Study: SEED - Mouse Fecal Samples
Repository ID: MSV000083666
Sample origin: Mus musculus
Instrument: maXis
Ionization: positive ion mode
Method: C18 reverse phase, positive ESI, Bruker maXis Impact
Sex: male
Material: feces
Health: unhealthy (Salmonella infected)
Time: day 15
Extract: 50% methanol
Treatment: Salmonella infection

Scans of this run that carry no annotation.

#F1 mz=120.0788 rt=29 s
65.0387=33; 77.0371=500; 78.0397=20; 80.0482=24; 91.0525=521; 92.0546=26; 93.0680=42; 95.0466=73; 102.0450=98; 103.0523=1000; 104.0553=132; 105.0430=151; 118.0628=106; 120.0783=214

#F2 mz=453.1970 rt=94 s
88.0396=26; 101.0690=30; 103.0511=35; 120.0787=1000; 121.0817=104; 129.0637=122; 130.0672=28; 145.0574=35; 145.0965=51; 153.0670=26; 162.0515=26; 166.0836=77; 168.0765=28; 171.0734=165; 172.0744=25; 175.0858=51; 189.0849=235; 190.0861=48; 198.0849=67; 217.0798=248; 235.1081=279; 236.1086=29; 237.1218=221; 238.1266=39; 246.0042=79; 263.1017=48; 264.0196=38; 269.1224=32

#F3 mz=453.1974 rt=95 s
103.0515=69; 120.0789=1000; 121.0827=60; 128.0674=36; 129.0640=127; 130.0468=32; 130.0639=40; 136.0750=36; 140.0660=36; 153.0644=37; 166.0846=82; 171.0746=330; 172.0741=70; 173.0542=43; 175.0862=41; 178.1357=35; 189.0851=309; 190.0869=57; 198.0876=51; 215.1332=41; 217.0793=298; 235.1049=369; 236.1066=51; 237.1204=285; 238.1229=59; 246.0045=39; 263.0995=38; 318.1451=33

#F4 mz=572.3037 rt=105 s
70.0627=32; 86.0950=97; 129.0625=35; 129.1015=82; 133.0593=51; 171.1127=54; 185.0898=31; 199.1054=23; 200.1402=50; 213.0850=87; 214.0907=26; 215.1381=91; 228.1348=29; 230.1112=1000; 231.1162=139; 242.1494=114; 254.1515=24; 272.1599=53; 298.1738=33; 325.1857=43; 331.1608=89; 343.1953=111; 344.1961=23; 554.2893=33; 572.3087=22

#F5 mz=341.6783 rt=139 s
86.0944=169; 93.0426=56; 102.0546=44; 110.0696=1000; 111.0696=60; 116.0708=44; 122.0703=74; 129.0985=49; 130.0828=42; 136.0744=58; 143.1160=42; 151.0474=46; 156.0734=41; 164.1158=41; 165.0769=44; 173.1259=51; 176.0784=44; 187.0975=47; 207.0844=88; 221.1020=102; 249.0958=145; 250.0817=45; 252.1113=47; 253.0955=91; 267.1068=93; 278.1196=45; 306.1199=207; 324.1305=82

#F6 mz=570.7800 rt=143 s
86.0938=106; 115.0469=109; 127.0468=86; 136.0736=1000; 184.0701=92; 189.0864=92; 200.1359=148; 201.0951=93; 212.0648=120; 217.1172=188; 229.0928=239; 249.1581=484; 250.1612=90; 269.0860=151; 277.1535=98; 281.0882=142; 297.1522=106; 298.1131=268; 309.0816=120; 326.1092=387; 337.1512=103; 343.1360=288; 394.1712=289; 411.1975=307; 422.1656=344; 428.2242=162; 439.1896=216; 456.2186=259

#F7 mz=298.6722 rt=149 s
72.0789=175; 83.0575=26; 84.0426=56; 86.0924=26; 95.0575=46; 108.0539=36; 110.0693=1000; 111.0726=75; 112.0771=28; 120.0762=50; 129.1016=31; 138.0630=59; 156.0749=25; 166.0593=153; 175.0359=49; 176.0796=415; 178.1333=80; 194.0905=86; 204.0758=117; 221.1017=415; 222.1031=47; 223.1544=167; 239.1096=64; 249.0961=219; 250.0788=135; 251.1458=56; 267.1068=305; 268.1134=36

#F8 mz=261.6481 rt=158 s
84.0790=139; 86.0943=41; 91.0533=29; 93.0684=23; 100.0379=22; 103.0525=262; 104.0556=27; 120.0787=1000; 121.0821=92; 129.1010=37; 130.0845=180; 141.1012=37; 147.1122=63; 156.1001=81; 183.1098=20; 184.0950=21; 201.1206=81; 227.0628=22; 229.0472=45

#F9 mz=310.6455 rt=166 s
83.0579=63; 84.0423=35; 86.0948=127; 91.0525=132; 93.0425=42; 95.0587=49; 104.0508=70; 110.0696=1000; 111.0725=44; 119.0475=96; 120.0789=142; 122.0689=451; 123.0730=46; 130.0627=41; 130.0857=40; 134.0685=125; 136.0738=549; 137.0771=38; 148.0845=36; 150.0650=119; 166.0582=75; 167.0901=503; 177.0753=69; 178.0592=345; 195.0859=366; 228.1130=44; 273.1348=73; 278.1230=75

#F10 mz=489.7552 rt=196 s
86.0949=210; 91.0529=27; 110.0695=416; 111.0715=30; 119.0466=31; 120.0792=27; 122.0694=35; 136.0736=1000; 137.0768=109; 138.0643=29; 167.0911=187; 178.0592=64; 195.0856=198; 207.0864=53; 228.1128=38; 249.1582=271; 250.1174=69; 250.1608=45; 252.1074=141; 277.1518=53; 290.1587=54; 308.1704=164; 309.1292=119; 309.1713=31; 377.1907=28; 394.2178=31; 422.2150=68; 443.2387=37

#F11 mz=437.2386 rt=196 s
84.0817=49; 86.0949=139; 119.0487=35; 120.0784=1000; 121.0821=108; 130.0631=69; 131.0803=52; 132.0791=41; 132.0994=46; 136.0735=163; 141.0641=71; 143.1164=49; 147.0421=94; 159.0899=213; 160.0747=40; 166.0849=39; 170.0582=49; 178.0840=60; 183.1468=43; 199.0853=49; 204.1014=54; 213.0835=36; 215.1372=54; 221.1275=50; 223.1059=109; 227.0795=44; 229.1530=107; 279.1681=122

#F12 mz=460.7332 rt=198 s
70.0649=38; 86.0942=163; 110.0696=45; 120.0792=1000; 121.0815=41; 129.1004=44; 130.0637=44; 136.0746=103; 141.0640=132; 141.1002=37; 143.1168=36; 157.1328=37; 158.0883=37; 159.0752=111; 166.0845=49; 169.0960=39; 183.1109=56; 186.1206=103; 187.0695=66; 199.1063=39; 200.1385=87; 201.1212=40; 203.1181=38; 214.1187=43; 215.1353=70; 227.1005=51; 235.1069=133; 279.1696=103

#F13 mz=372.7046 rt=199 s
84.0428=37; 84.0793=39; 86.0948=142; 103.0516=70; 110.0696=400; 120.0790=1000; 121.0816=75; 130.0836=57; 136.0731=38; 144.0789=108; 147.1110=95; 162.0893=117; 166.0603=37; 176.0799=84; 183.1104=43; 185.1622=48; 201.1215=117; 207.1105=218; 220.1171=98; 221.1018=315; 223.1537=83; 229.1166=61; 248.1117=91; 249.0964=265; 251.1476=65; 260.1952=49; 266.1237=41; 277.1187=46

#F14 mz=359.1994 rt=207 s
86.0946=265; 103.0520=107; 110.0693=880; 111.0711=58; 120.0788=1000; 121.0822=113; 138.0640=52; 166.0603=49; 166.0882=158; 167.0919=39; 173.1269=220; 176.0800=47; 178.1308=50; 187.1428=41; 193.1065=120; 195.0873=66; 199.1792=42; 211.1171=48; 221.1005=187; 223.1529=45; 234.1230=54; 239.1125=101; 251.1479=149; 290.1586=74; 306.1900=43; 316.1758=43; 320.1713=138; 338.1809=166

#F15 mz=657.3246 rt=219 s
120.0786=826; 143.1161=429; 157.0941=89; 166.0861=92; 171.1111=461; 185.0900=170; 187.1061=159; 207.1110=230; 215.1369=1000; 229.1514=81; 233.1624=514; 235.1055=178; 240.1330=150; 258.1424=159; 261.1574=533; 273.1560=118; 302.1696=437; 304.1288=230; 309.1542=186; 313.1537=368; 322.1391=86; 327.1636=234; 360.2271=138; 446.2397=88; 447.2556=159; 464.2514=87; 474.2327=141; 487.2216=84

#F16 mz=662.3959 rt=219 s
86.0940=33; 120.0791=170; 121.0839=20; 157.0957=77; 159.0907=21; 185.0900=101; 187.1055=149; 215.1371=1000; 216.1392=93; 233.1622=416; 234.1670=43; 261.1582=560; 262.1620=68; 284.1584=24; 300.1887=28; 302.1689=378; 303.1721=92; 360.2255=104; 383.2293=21; 401.2365=35; 429.2501=44; 447.2573=135

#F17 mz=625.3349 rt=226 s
393.9685=31; 455.9854=25; 475.9910=26; 477.9869=45; 540.0058=123; 541.0059=22; 558.0182=41; 622.0284=1000; 623.0316=258

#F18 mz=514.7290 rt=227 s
86.0948=161; 102.0505=79; 103.0525=84; 110.0684=421; 120.0787=754; 126.0187=474; 130.0632=361; 144.0787=96; 158.0907=88; 175.0847=262; 175.1177=133; 190.0846=113; 197.1283=93; 213.0839=98; 215.1354=154; 217.0946=126; 235.1060=1000; 236.1077=161; 263.1001=282; 269.1596=149; 333.1869=215; 337.2521=151; 355.2648=123; 371.1513=82; 392.1447=79; 448.2159=127; 462.2654=139; 480.2756=79

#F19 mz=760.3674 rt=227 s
120.0785=93; 136.0738=1000; 137.0762=109; 166.0852=130; 205.0947=187; 221.0904=62; 228.1331=108; 235.1412=121; 237.1207=108; 263.1381=58; 294.1438=74; 320.1591=128; 323.1384=68; 340.1645=55; 368.1595=668; 369.1622=164; 393.2117=128; 394.1736=62; 439.2328=174; 440.2365=59; 448.2172=88; 467.2267=124; 468.2231=105; 496.2199=89; 524.2465=73; 567.2911=134; 595.2850=193; 760.3653=220

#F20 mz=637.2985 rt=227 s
86.0940=133; 110.0685=117; 120.0791=1000; 136.0721=85; 149.0717=119; 159.0845=81; 166.0818=101; 187.0694=424; 188.0707=226; 197.1291=124; 201.1206=107; 207.0644=412; 215.1400=81; 219.1472=246; 229.1170=83; 229.1511=107; 243.0784=102; 243.1306=93; 247.1403=80; 260.1027=161; 263.1365=229; 264.1388=82; 277.1169=86; 304.1651=117; 306.1391=78; 334.1380=410; 335.1427=107; 560.2638=91

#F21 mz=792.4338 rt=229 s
120.0794=67; 136.0742=220; 169.1301=267; 187.0748=52; 197.1266=257; 211.1447=74; 217.1328=71; 229.1554=78; 235.1434=208; 236.1434=55; 245.1259=59; 262.1138=58; 263.1374=920; 264.1428=204; 271.0573=58; 286.1754=1000; 287.1750=87; 349.1539=83; 360.1881=58; 394.1784=558; 395.1808=158; 399.2557=52; 479.2678=135; 479.3246=71; 507.2643=169; 508.2626=75; 742.4390=83; 792.4305=113

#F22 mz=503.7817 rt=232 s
86.0946=276; 101.0691=38; 102.0533=41; 110.0687=41; 115.0858=37; 120.0791=161; 121.0819=39; 136.0750=48; 155.0792=117; 158.0924=36; 159.0904=110; 166.0857=64; 175.1202=96; 183.1129=98; 184.0920=40; 187.1422=296; 188.1425=41; 201.1216=1000; 202.1223=47; 215.1387=35; 229.1166=376; 231.0976=126; 233.1616=52; 245.0752=54; 255.0607=40; 279.1658=104; 302.1447=56; 305.1636=36

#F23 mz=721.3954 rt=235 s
102.0513=61; 104.0515=82; 136.0734=122; 215.1365=728; 216.1403=59; 217.1358=111; 230.1118=68; 235.1431=395; 236.1450=47; 263.1379=1000; 264.1409=165; 277.1551=81; 299.1365=59; 328.2168=59; 349.1569=85; 394.1781=406; 395.1804=194; 396.1774=56; 408.1944=63; 462.2693=65; 479.2616=70; 480.2681=54; 481.2749=49; 507.2664=115; 536.2390=76; 542.2590=68; 678.1629=65; 721.3992=68

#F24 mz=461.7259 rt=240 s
86.0947=85; 110.0689=147; 112.0859=33; 120.0786=1000; 121.0824=107; 126.0196=35; 130.0628=37; 133.1005=33; 145.0984=38; 156.0750=90; 159.1152=65; 161.1321=42; 166.0845=148; 185.1323=31; 217.1325=105; 225.0973=43; 245.1248=42; 253.0903=77; 267.1493=62; 281.0835=36; 289.1304=30; 337.0899=40; 337.2539=62; 378.1371=53; 382.1538=75; 400.1610=185; 401.1573=39; 404.2108=29

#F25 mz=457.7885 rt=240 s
86.0947=165; 110.0697=183; 120.0788=1000; 121.0801=50; 129.0974=67; 137.0897=45; 149.0921=49; 166.0848=100; 170.0581=53; 177.0518=48; 199.1815=72; 215.1414=58; 216.1011=59; 225.1001=72; 245.1269=52; 253.0902=52; 267.1476=90; 288.1319=83; 300.1544=60; 316.1275=59; 337.0807=57; 338.0833=46; 355.0966=60; 400.1720=45

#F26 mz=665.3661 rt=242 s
86.0951=53; 120.0786=179; 126.0219=93; 145.0455=106; 159.0904=50; 159.1150=47; 161.1301=69; 175.1454=77; 177.0527=154; 208.0635=51; 215.1371=614; 215.1780=51; 216.1405=129; 267.1478=373; 268.1489=48; 295.1421=292; 296.1482=69; 300.1700=75; 339.2657=149; 352.1660=441; 353.1673=72; 423.2375=102; 451.2342=65; 464.2819=1000; 465.2847=316; 466.2826=104; 482.2919=60; 523.1298=49

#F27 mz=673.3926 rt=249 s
86.0955=90; 130.0629=112; 141.1015=49; 159.0897=1000; 160.0914=113; 170.0576=126; 187.0852=49; 197.1275=61; 199.1791=337; 216.1005=134; 227.1738=190; 243.1306=183; 261.1404=56; 272.1723=59; 288.1325=212; 299.1013=168; 300.1682=84; 316.1274=552; 317.1296=88; 413.2533=137; 429.2101=93; 430.1993=166; 431.2012=70; 447.2213=308; 448.2231=88; 542.2961=169; 543.2988=53; 673.3921=63

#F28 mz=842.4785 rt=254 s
159.0896=216; 216.1100=90; 229.1531=445; 244.1061=150; 315.1492=73; 342.2372=205; 343.1748=152; 374.1812=295; 375.1841=75; 384.1677=155; 402.1754=528; 403.1792=117; 428.2469=76; 473.2505=255; 483.2353=354; 484.2368=105; 501.2454=1000; 502.2482=264; 515.2607=96; 569.3091=89; 586.3350=277; 587.3382=91; 596.3196=249; 597.3203=80; 614.3286=987; 615.3317=344; 616.3360=70; 842.4771=190

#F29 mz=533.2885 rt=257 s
85.0266=117; 119.0834=40; 126.0196=366; 127.0207=40; 131.0840=48; 135.0773=68; 144.0986=149; 145.0989=56; 149.0940=75; 162.1104=60; 165.1251=42; 201.1622=45; 211.1454=97; 219.1720=50; 229.1565=65; 247.1668=256; 248.1693=48; 307.1892=42; 337.2489=40; 349.1981=61; 372.1822=79; 373.1895=44; 407.2908=130; 408.2745=649; 409.2764=195; 411.2483=50; 483.3575=60; 533.2877=1000

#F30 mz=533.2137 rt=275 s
85.0269=235; 95.0832=45; 108.0080=27; 121.0993=24; 125.0940=39; 126.0207=433; 142.9362=434; 144.0992=110; 149.1299=38; 162.1122=55; 205.1937=84; 223.2057=68; 250.2156=46; 251.1964=86; 268.2239=42; 269.2083=181; 287.2205=208; 325.2359=103; 353.2343=69; 358.2045=193; 376.2139=113; 411.3207=196; 412.3044=1000; 413.2654=57; 413.3080=128; 417.2360=65; 478.2442=26; 533.2150=57

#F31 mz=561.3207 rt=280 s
85.0270=117; 93.0677=42; 95.0846=39; 126.0197=292; 133.0981=75; 135.0775=44; 135.1139=36; 144.1003=116; 145.1011=48; 147.1159=63; 149.1302=34; 159.1136=40; 161.1294=32; 162.1104=50; 173.1313=38; 177.1249=37; 239.1763=45; 257.1870=37; 275.1971=204; 276.2043=51; 359.2237=35; 377.2281=44; 382.2006=30; 435.3206=127; 436.3060=825; 437.3072=268; 438.3127=31; 561.3210=1000

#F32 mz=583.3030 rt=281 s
144.0990=131; 148.0018=1000; 149.0051=39; 149.9982=44; 152.0667=45; 201.1245=39; 255.1335=50; 314.2088=153; 315.2023=73; 331.1525=139; 355.2208=35; 398.2263=51; 399.2162=305; 400.2148=100; 422.1934=128; 423.2035=55; 436.3091=37; 440.2034=46; 454.2234=184; 464.2212=64; 505.2707=36; 524.2296=239; 525.2304=51; 558.0205=64; 583.3016=784

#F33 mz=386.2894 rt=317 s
81.0674=127; 83.0829=75; 85.0262=188; 95.0836=531; 109.0983=567; 110.1040=53; 123.1150=240; 144.0994=78; 165.1604=409; 183.1733=189; 229.0968=60; 230.1122=72; 386.2919=1000

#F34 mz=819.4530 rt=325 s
148.0026=25; 300.0747=25; 343.0690=21; 361.0715=258; 819.4536=1000

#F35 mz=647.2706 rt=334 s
190.0864=47; 207.1124=30; 229.0960=41; 255.1110=80; 256.1153=31; 271.1048=67; 273.1215=28; 283.1035=27; 286.1243=46; 299.1385=1000; 300.1428=207; 301.1123=109; 313.1526=42; 314.1536=29; 326.1228=42; 327.1355=62; 328.1335=47; 329.1488=66; 353.1567=30; 411.1650=30; 413.1685=46; 425.1755=35; 441.1663=172; 442.1624=39; 443.1833=92; 444.1901=53; 481.0886=39; 647.2704=342

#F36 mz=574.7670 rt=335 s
95.0838=59; 109.1000=103; 121.0991=60; 127.0369=295; 133.0997=63; 135.1141=83; 147.1141=61; 159.1147=73; 163.1455=56; 175.1461=139; 185.0108=57; 189.1640=60; 201.1619=97; 203.1777=124; 261.0267=324; 279.0383=223; 335.0282=126; 347.0612=63; 407.0833=147; 425.0945=201; 426.0978=58; 481.0849=1000; 482.0890=230; 541.1060=118; 554.2543=103; 563.2624=207; 563.7622=198; 564.2596=76

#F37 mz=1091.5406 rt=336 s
101.0184=11; 127.0393=10; 145.0477=20; 147.0644=12; 331.1024=17; 405.3487=13; 423.3612=11; 424.3682=16; 445.1371=13; 482.2336=10; 489.1169=9; 491.2367=11; 507.1343=132; 508.1361=20; 509.1329=9; 525.1415=11; 963.4666=12; 1089.5336=31; 1091.5428=1000

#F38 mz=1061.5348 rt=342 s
203.1809=21; 269.0688=23; 405.3488=18; 423.3706=28; 437.1977=34; 438.1960=23; 459.1138=21; 477.1229=289; 478.1313=45; 479.1359=14; 1061.5339=1000

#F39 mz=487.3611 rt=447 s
128.9526=46; 263.0429=143; 264.0414=53; 319.1063=171; 320.1168=74; 375.1738=315; 376.1682=57; 431.2339=68; 487.3608=1000

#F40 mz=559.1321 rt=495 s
184.8885=51; 559.1316=1000

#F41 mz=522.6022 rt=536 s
184.8858=148; 522.5975=1000

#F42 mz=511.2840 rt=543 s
88.0737=32; 142.9370=1000; 143.9339=45; 184.8886=82; 228.2310=57; 242.8459=46; 256.2614=269; 283.2632=215; 284.2677=52; 311.2935=38; 371.1553=28

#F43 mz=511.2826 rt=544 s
142.9370=1000; 144.9322=33; 184.8877=34; 228.2290=31; 256.2622=152; 257.2697=68; 274.2770=31; 283.2625=210; 311.2993=33; 346.7823=25; 508.5537=26; 509.2584=31

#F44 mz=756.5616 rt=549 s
502.3383=5; 756.5611=1000

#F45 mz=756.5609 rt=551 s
216.9194=8; 226.9492=16; 502.3213=8; 577.4889=6; 756.5617=1000

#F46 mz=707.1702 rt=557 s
184.0724=29; 184.8904=25; 200.9511=48; 284.8106=21; 346.7879=17; 707.1709=1000

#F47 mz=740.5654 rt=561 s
184.8868=76; 200.9501=75; 216.9207=61; 264.9276=59; 737.5040=89; 738.4954=52; 738.5495=359; 740.5643=1000

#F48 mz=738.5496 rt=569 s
484.3300=12; 485.3241=5; 738.5506=1000

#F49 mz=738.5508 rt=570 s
484.3234=10; 558.4882=6; 738.5507=1000

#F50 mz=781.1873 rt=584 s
200.9514=152; 216.9214=145; 218.9160=57; 226.9468=170; 778.5595=58; 781.1863=1000

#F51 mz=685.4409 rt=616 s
80.9474=41; 90.9738=92; 158.9615=72; 200.9505=63; 216.9204=226; 217.9252=54; 218.9189=142; 226.9502=338; 243.9404=67; 342.8604=41; 352.9028=51; 354.8929=44; 647.3560=55; 683.3328=41; 685.4357=1000
